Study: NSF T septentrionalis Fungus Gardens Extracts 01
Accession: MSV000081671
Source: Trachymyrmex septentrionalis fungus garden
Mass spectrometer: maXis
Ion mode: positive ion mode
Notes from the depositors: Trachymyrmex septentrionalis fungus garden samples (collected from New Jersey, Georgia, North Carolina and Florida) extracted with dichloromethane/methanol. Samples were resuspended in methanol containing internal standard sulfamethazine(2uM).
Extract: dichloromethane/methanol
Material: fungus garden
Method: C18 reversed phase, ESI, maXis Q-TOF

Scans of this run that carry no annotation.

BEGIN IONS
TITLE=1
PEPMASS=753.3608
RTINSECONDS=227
257.036 3
299.143 7
328.178 45
329.178 13
359.196 100
360.203 26
361.207 4
395.203 3
427.209 4
553.643 3
END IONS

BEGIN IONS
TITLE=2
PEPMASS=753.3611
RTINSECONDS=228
299.140 10
300.159 4
312.163 3
328.180 60
330.191 4
344.116 4
353.161 4
359.197 100
360.204 25
391.179 3
END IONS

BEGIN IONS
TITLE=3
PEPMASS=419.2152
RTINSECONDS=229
249.037 4
304.112 4
325.141 4
341.183 12
354.187 4
371.131 5
371.196 100
372.199 26
386.186 4
419.215 5
END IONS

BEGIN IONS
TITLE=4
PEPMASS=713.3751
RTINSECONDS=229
219.141 24
328.183 21
359.195 80
401.236 19
430.309 21
459.310 21
489.320 54
490.327 21
505.314 100
506.324 26
END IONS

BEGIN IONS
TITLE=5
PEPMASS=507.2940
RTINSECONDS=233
187.149 41
191.144 22
224.116 23
225.128 25
253.123 65
254.122 30
281.152 22
313.142 100
504.340 29
505.350 21
END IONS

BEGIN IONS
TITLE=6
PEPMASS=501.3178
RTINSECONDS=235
218.098 67
223.149 69
247.131 70
261.147 100
305.194 86
339.228 69
356.092 68
381.211 65
409.303 68
499.261 90
END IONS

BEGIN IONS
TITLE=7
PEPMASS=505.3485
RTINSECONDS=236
191.143 35
199.148 42
203.145 40
211.149 50
299.170 35
341.169 49
451.324 46
502.361 34
503.335 100
505.341 61
END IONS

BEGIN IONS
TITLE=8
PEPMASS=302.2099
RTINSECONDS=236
172.075 11
193.123 11
196.052 14
206.125 10
223.056 9
247.066 9
247.163 9
249.144 10
273.098 9
302.214 100
END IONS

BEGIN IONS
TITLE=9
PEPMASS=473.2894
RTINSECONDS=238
221.111 19
267.178 51
268.179 35
295.170 19
309.194 19
391.276 21
399.216 100
400.216 39
409.153 26
458.286 19
END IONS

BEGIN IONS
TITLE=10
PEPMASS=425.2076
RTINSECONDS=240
180.099 31
205.086 32
211.113 27
220.115 39
252.126 23
277.166 26
283.169 47
351.197 39
365.183 39
425.211 100
END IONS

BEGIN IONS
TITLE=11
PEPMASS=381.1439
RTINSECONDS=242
218.100 28
222.089 44
223.098 31
248.104 100
275.094 51
277.136 48
291.105 28
293.102 53
305.135 39
306.134 59
END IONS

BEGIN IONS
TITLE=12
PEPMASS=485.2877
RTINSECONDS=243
178.058 11
179.105 6
197.128 5
199.146 6
201.163 5
219.057 6
227.178 6
315.094 6
395.222 6
485.286 100
END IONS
